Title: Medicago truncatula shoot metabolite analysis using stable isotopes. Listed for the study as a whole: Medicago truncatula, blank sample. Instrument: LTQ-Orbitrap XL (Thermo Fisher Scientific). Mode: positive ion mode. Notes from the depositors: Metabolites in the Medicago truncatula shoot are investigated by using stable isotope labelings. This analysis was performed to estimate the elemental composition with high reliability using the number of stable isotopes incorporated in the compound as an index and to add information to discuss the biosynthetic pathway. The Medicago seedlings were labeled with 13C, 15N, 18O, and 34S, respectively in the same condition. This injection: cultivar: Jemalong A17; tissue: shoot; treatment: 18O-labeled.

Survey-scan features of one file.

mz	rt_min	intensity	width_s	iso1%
345.168	16.77	1.8e5	11	16
343.164	16.77	1.7e5	11	18
359.123	16.88	5.9e5	8	17
361.127	16.88	4.4e5	8	-
234.098	16.88	3.4e5	11	9
357.118	16.88	2.7e5	8	-
281.160	16.88	1.8e5	8	-
415.195	16.88	1.6e5	8	22
343.210	16.88	1.6e5	10	13
303.142	16.88	1.4e5	8	-
381.105	16.88	1.3e5	8	-
383.109	16.88	1.2e5	8	-
341.206	16.88	1.2e5	10	-
446.558	16.88	1.1e5	8	-
445.890	16.88	1.1e5	8	72
359.148	16.91	4.3e5	8	16
361.152	16.91	4.3e5	10	15
357.143	16.91	3.6e5	8	15
419.119	16.91	1.8e5	8	-
424.182	16.91	1.4e5	8	-
339.132	16.91	1.3e5	10	20
341.137	16.91	1.2e5	10	21
355.139	16.91	1.1e5	8	-
388.124	16.95	5.4e5	10	17
394.135	16.98	3.2e5	9	15
399.090	16.98	1.7e5	9	-
503.147	16.98	1.1e5	9	-
354.176	17.04	6.2e5	9	13
309.173	17.04	5.2e5	11	14
127.039	17.04	5.0e5	9	5
338.218	17.04	4.3e5	9	18
273.097	17.04	4.2e5	9	13
482.148	17.04	3.9e5	9	50
315.142	17.04	3.7e5	9	13
655.177	17.04	3.4e5	9	31
183.042	17.04	3.4e5	11	13
617.230	17.04	3.2e5	9	-
310.187	17.04	2.5e5	9	15
393.071	17.04	2.4e5	11	13
329.094	17.04	2.3e5	9	25
113.096	17.04	2.0e5	9	-
249.061	17.04	1.9e5	9	-
557.172	17.04	1.9e5	9	-
623.253	17.04	1.8e5	7	-
661.194	17.04	1.6e5	9	-
218.139	17.04	1.5e5	7	-
327.142	17.04	1.4e5	9	-
307.169	17.04	1.1e5	11	-
347.074	17.07	2.2e5	9	14
539.162	17.07	2.1e5	9	-
347.066	17.07	2.0e5	13	10
397.171	17.07	1.7e5	9	-
195.552	17.07	1.6e5	9	15
326.152	17.07	1.3e5	9	-
353.083	17.07	1.3e5	13	-
419.153	17.07	1.3e5	9	-
414.198	17.07	1.3e5	9	-
963.288	17.07	1.2e5	7	-
379.082	17.07	1.1e5	9	-
335.072	17.07	1.0e5	9	-
268.082	17.10	2.3e5	10	12
493.156	17.10	2.2e5	7	-
247.093	17.13	2.6e5	10	11
295.176	17.13	2.0e5	10	-
317.157	17.13	1.6e5	8	-
115.112	17.13	1.4e5	10	-
361.111	17.24	3.7e5	11	12
515.201	17.24	2.9e5	9	23
303.108	17.24	1.3e5	11	-
513.197	17.24	1.2e5	9	25
339.129	17.24	1.2e5	11	-
321.118	17.24	1.1e5	13	-
428.174	17.35	2.4e5	7	17
490.177	17.35	1.7e5	9	-
488.173	17.35	1.3e5	7	21
391.158	17.37	3.5e5	8	-
204.065	17.37	2.1e5	8	-
304.128	17.37	1.2e5	6	-
369.117	17.37	1.2e5	8	-
125.986	17.40	3.1e5	94	-
295.103	17.40	1.7e5	8	-
146.060	17.42	4.6e5	4	14
167.013	17.42	4.5e5	94	6
549.221	17.42	3.3e5	6	19
231.171	17.42	2.9e5	7	-
512.188	17.42	2.5e5	7	19
543.219	17.42	2.0e5	6	-
206.104	17.42	1.2e5	11	-
206.095	17.44	7.0e5	7	10
159.092	17.44	3.4e5	7	-
289.050	17.44	3.2e5	9	10
144.081	17.44	2.8e5	7	-
447.135	17.44	2.3e5	7	23
224.071	17.44	1.9e5	6	-
132.081	17.44	1.7e5	9	-
651.225	17.44	1.6e5	7	-
632.252	17.44	1.5e5	6	-
227.079	17.44	1.3e5	9	-
118.065	17.44	1.3e5	7	-
595.375	17.44	1.2e5	9	48
439.172	17.44	1.1e5	6	-
185.118	17.47	2.4e5	6	-
755.346	17.49	1.5e5	8	-
205.079	17.49	1.5e5	7	-
305.115	17.49	1.5e5	8	-
205.115	17.49	1.5e5	11	-
451.138	17.49	1.4e5	8	15
188.066	17.49	1.4e5	9	-
629.222	17.49	1.2e5	8	-
386.159	17.49	1.0e5	7	-
382.208	17.52	6.6e5	8	16
203.070	17.52	5.8e5	8	16
279.146	17.52	4.0e5	8	11
167.107	17.52	3.4e5	8	10
387.163	17.52	3.1e5	8	14
379.161	17.52	2.8e5	8	17
414.198	17.52	2.6e5	7	23
367.185	17.52	2.6e5	8	11
205.132	17.52	2.5e5	8	11
397.171	17.52	2.5e5	7	-
419.153	17.52	2.2e5	7	-
349.175	17.52	2.1e5	8	-
428.175	17.52	1.7e5	12	-
223.583	17.52	1.7e5	7	-
412.243	17.52	1.5e5	7	-
202.068	17.52	1.1e5	8	-
599.212	17.52	1.1e5	10	37
135.102	17.55	3.9e5	10	6
420.259	17.55	1.7e5	7	-
412.148	17.58	2.2e5	9	16
410.143	17.58	1.4e5	9	-
560.230	17.61	1.0e5	7	52
361.152	17.64	2.9e5	10	15
359.147	17.64	2.8e5	10	16
357.143	17.64	2.4e5	10	19
264.108	17.64	1.2e5	9	-
615.182	17.64	1.0e5	9	29
102.034	17.67	3.9e5	61	-
300.202	17.67	3.2e5	9	15
158.003	17.67	2.7e5	291	5
328.233	17.67	2.0e5	9	13
283.175	17.67	1.4e5	9	-
305.157	17.67	1.3e5	9	-
281.114	17.69	4.5e5	11	14
280.168	17.69	1.3e5	9	-
406.171	17.72	5.3e5	7	19
158.962	17.72	1.8e5	69	-
394.135	17.72	1.4e5	7	-
411.127	17.72	1.1e5	7	21
373.175	17.75	4.0e5	10	18
204.087	17.75	3.0e5	10	-
371.170	17.75	1.8e5	10	22
340.161	17.75	1.7e5	8	-
321.119	17.75	1.2e5	10	-
158.557	17.75	1.1e5	10	-
430.268	17.79	1.8e5	8	-
316.212	17.79	1.6e5	11	-
435.223	17.79	1.2e5	8	-
505.265	17.79	1.1e5	15	28
198.065	17.83	3.8e5	11	10
375.093	17.83	3.1e5	9	18
410.203	17.83	1.6e5	9	-
425.155	17.83	1.5e5	9	-
360.118	17.83	1.4e5	11	-
405.137	17.83	1.2e5	13	17
382.100	17.83	1.1e5	11	-
196.061	17.83	1.1e5	11	-
242.066	17.86	6.8e5	9	11
102.034	17.86	3.7e5	19	-
515.201	17.86	3.5e5	9	24
402.186	17.86	3.1e5	11	-
407.142	17.86	2.8e5	9	17
436.343	17.86	2.3e5	68	-
264.048	17.86	1.3e5	9	-
400.182	17.86	1.3e5	16	-
513.197	17.86	1.3e5	9	-
367.149	17.86	1.3e5	9	-
385.160	17.86	1.1e5	9	-
375.188	17.90	1.4e5	15	16
370.233	17.90	1.3e5	13	14
331.100	17.94	4.3e5	9	10
194.550	17.94	1.9e5	9	-
185.117	17.94	1.4e5	9	-
231.050	17.94	1.3e5	13	-
342.213	17.94	1.1e5	9	-
416.374	17.94	1.0e5	68	-
392.119	17.97	1.9e5	11	-
403.185	18.01	5.5e5	11	19
218.116	18.01	3.2e5	11	10
401.181	18.01	2.8e5	11	-
127.039	18.01	1.6e5	15	-
425.167	18.01	1.1e5	11	-
342.176	18.05	6.5e5	11	14
455.117	18.05	4.6e5	11	20
163.097	18.05	2.8e5	11	-
347.132	18.05	2.8e5	11	16
325.150	18.05	2.3e5	11	17
478.193	18.05	2.1e5	11	19
271.177	18.05	1.5e5	11	-
216.112	18.05	1.4e5	11	-
202.565	18.05	1.1e5	11	-
256.558	18.05	1.1e5	11	-
384.212	18.08	2.6e5	11	18
389.167	18.08	2.6e5	9	18
400.207	18.08	1.1e5	11	-
205.132	18.08	1.0e5	9	-
234.134	18.12	3.0e5	9	-
377.179	18.12	1.9e5	30	-
186.956	18.16	3.1e5	66	-
490.177	18.16	1.6e5	9	-
695.884	18.16	1.4e5	11	70
488.173	18.16	1.3e5	9	-
367.160	18.16	1.2e5	11	-
175.148	18.16	1.1e5	9	-
409.210	18.20	2.6e5	10	19
369.165	18.20	2.0e5	11	27
516.198	18.20	1.8e5	10	29
407.205	18.20	1.3e5	10	-
249.061	18.23	4.7e5	10	9
398.203	18.23	3.2e5	17	14
210.563	18.23	1.6e5	10	14
323.134	18.23	1.0e5	10	-
433.135	18.26	5.5e5	10	20
309.181	18.26	5.0e5	8	13
319.152	18.26	3.4e5	10	-
222.071	18.26	2.3e5	10	16
455.117	18.26	1.3e5	10	-
307.177	18.26	1.2e5	8	-
201.557	18.26	1.2e5	10	-
407.087	18.26	1.1e5	10	-
384.187	18.29	1.5e5	8	-
349.150	18.29	1.1e5	8	-
102.034	18.33	4.0e5	37	-
571.275	18.33	1.5e5	8	-
382.171	18.33	1.1e5	8	-
373.175	18.36	3.6e5	10	-
187.560	18.36	3.5e5	6	22
305.077	18.36	2.1e5	8	15
371.170	18.36	1.7e5	8	-
163.060	18.40	2.0e5	10	-
295.129	18.40	1.3e5	8	-
145.050	18.40	1.0e5	23	-
384.212	18.43	2.2e5	11	-
367.185	18.43	1.5e5	11	-
389.167	18.43	1.4e5	8	-
363.142	18.43	1.3e5	8	-
427.158	18.47	2.7e5	9	19
472.228	18.47	1.8e5	11	-
457.112	18.47	1.8e5	11	15
455.201	18.47	1.1e5	9	-
337.142	18.50	1.6e5	9	21
299.076	18.54	4.2e5	9	13
428.213	18.54	3.6e5	10	-
364.124	18.54	3.2e5	9	-
365.145	18.54	1.9e5	10	-
132.004	18.54	1.6e5	292	-
230.069	18.54	1.1e5	9	-
428.252	18.58	5.6e5	8	-
430.256	18.58	5.1e5	8	18
438.211	18.58	4.8e5	10	32
443.166	18.58	4.5e5	10	19
403.174	18.58	4.3e5	10	20
429.211	18.58	2.9e5	8	12
426.248	18.58	2.2e5	8	-
433.207	18.58	2.2e5	8	-
436.207	18.58	2.1e5	10	-
193.148	18.58	1.9e5	8	-
441.162	18.58	1.9e5	9	-
401.170	18.58	1.8e5	10	-
435.211	18.58	1.8e5	8	-
571.275	18.58	1.7e5	8	-
241.121	18.58	1.6e5	10	-
427.207	18.58	1.1e5	10	-
422.239	18.58	1.1e5	8	-
391.210	18.58	1.1e5	8	-
223.108	18.58	1.1e5	8	-
370.171	18.61	2.5e5	8	-
335.135	18.61	1.5e5	11	14
317.124	18.61	1.3e5	7	-
536.227	18.61	1.3e5	7	-
375.127	18.61	1.1e5	7	-
344.228	18.63	2.7e5	8	-
471.082	18.63	2.3e5	12	-
294.861	18.63	1.7e5	8	41
417.073	18.63	1.7e5	4	33
486.046	18.63	1.2e5	6	45
309.191	18.66	2.2e5	9	-
407.087	18.66	1.4e5	14	-
129.128	18.66	1.2e5	9	-
538.197	18.66	1.1e5	7	-
401.228	18.66	1.1e5	8	-
401.479	18.66	1.1e5	6	-
558.172	18.68	6.4e5	7	41
231.050	18.68	6.2e5	10	9
755.262	18.68	6.1e5	7	37
368.192	18.68	6.1e5	8	15
777.244	18.68	5.9e5	7	33
452.108	18.68	4.5e5	8	39
479.104	18.68	4.4e5	7	18
497.115	18.68	4.3e5	7	24
793.209	18.68	4.1e5	8	32
471.091	18.68	3.3e5	8	21
571.188	18.68	3.2e5	7	30
645.262	18.68	2.7e5	7	24
503.171	18.68	2.6e5	8	42
613.172	18.68	2.5e5	6	50
553.178	18.68	2.3e5	7	-
774.236	18.68	2.0e5	6	93
341.158	18.68	1.9e5	8	-
108.284	18.68	1.8e5	8	-
719.236	18.68	1.8e5	6	79
829.236	18.68	1.6e5	6	57
461.094	18.68	1.4e5	7	-
515.126	18.68	1.4e5	7	-
668.173	18.68	1.3e5	6	67
589.199	18.68	1.2e5	7	-
427.267	18.68	1.2e5	7	-
664.235	18.68	1.1e5	7	-
307.103	18.68	1.0e5	8	-
450.161	18.68	1.0e5	8	-
342.108	18.70	3.6e5	8	35
472.178	18.70	3.5e5	7	21
173.526	18.70	3.4e5	12	14
314.076	18.70	3.0e5	7	23
683.208	18.70	2.9e5	8	23
470.174	18.70	1.9e5	7	-
361.090	18.70	1.8e5	10	-
305.124	18.70	1.8e5	7	-
830.239	18.70	1.6e5	6	-
504.174	18.70	1.6e5	7	39
105.018	18.70	1.4e5	10	-
799.226	18.70	1.3e5	8	34
343.110	18.70	1.2e5	7	37
361.081	18.70	1.2e5	14	-
367.161	18.70	1.1e5	7	-
794.306	18.70	1.1e5	6	-
202.560	18.70	1.0e5	10	-
460.240	18.72	6.2e5	8	18
369.165	18.72	6.0e5	7	-
346.139	18.72	4.4e5	8	19
281.160	18.72	3.2e5	6	-
119.107	18.72	1.5e5	13	-
237.047	18.72	1.5e5	12	-
391.147	18.72	1.3e5	7	-
182.531	18.72	1.2e5	12	-
371.169	18.72	1.1e5	7	-
155.155	18.75	6.9e5	8	8
465.195	18.75	1.4e5	8	-
465.209	18.78	6.3e5	7	19
460.253	18.78	3.9e5	7	19
241.090	18.78	3.6e5	7	-
463.204	18.78	3.0e5	7	21
295.103	18.78	2.4e5	7	-
458.249	18.78	1.8e5	7	-
439.218	18.78	1.8e5	7	-
240.088	18.78	1.7e5	6	-
281.173	18.78	1.0e5	7	-
369.155	18.81	3.3e5	9	17
925.516	18.81	2.5e5	10	-
339.133	18.81	1.6e5	9	18
393.141	18.81	1.5e5	8	18
1079.100	18.84	3.8e5	8	170
133.061	18.84	2.9e5	413	-
925.373	18.84	2.6e5	8	28
925.659	18.84	2.1e5	8	34
1078.933	18.84	2.1e5	8	283
925.230	18.84	1.9e5	8	38
925.802	18.84	1.4e5	8	-
925.945	18.84	1.4e5	8	-
925.087	18.84	1.2e5	8	74
406.208	18.88	4.6e5	8	21
411.163	18.88	2.6e5	8	-
209.117	18.88	2.4e5	8	-
138.055	18.88	1.6e5	12	-
419.155	18.88	1.4e5	8	-
412.218	18.88	1.4e5	8	-
125.986	18.91	2.5e5	154	-
429.211	18.91	2.3e5	8	20
358.207	18.91	1.6e5	8	-
280.168	18.91	1.1e5	8	-
218.102	18.94	3.6e5	10	10
265.155	18.94	1.5e5	8	-
469.196	18.94	1.5e5	8	21
173.030	18.94	1.4e5	156	-
457.242	18.94	1.2e5	8	-
384.212	18.94	1.0e5	8	-
167.013	18.97	3.5e5	154	7
413.756	18.97	2.1e5	8	-
130.159	18.97	1.4e5	12	-
184.003	18.97	1.2e5	62	-
406.165	19.01	3.7e5	27	16
408.169	19.01	3.2e5	27	17
316.212	19.01	2.6e5	10	15
300.199	19.01	1.5e5	10	-
102.034	19.05	3.9e5	11	-
381.176	19.05	2.9e5	9	17
363.166	19.05	1.6e5	9	-
370.233	19.05	1.6e5	11	-
353.206	19.05	1.6e5	9	-
373.184	19.05	1.6e5	11	-
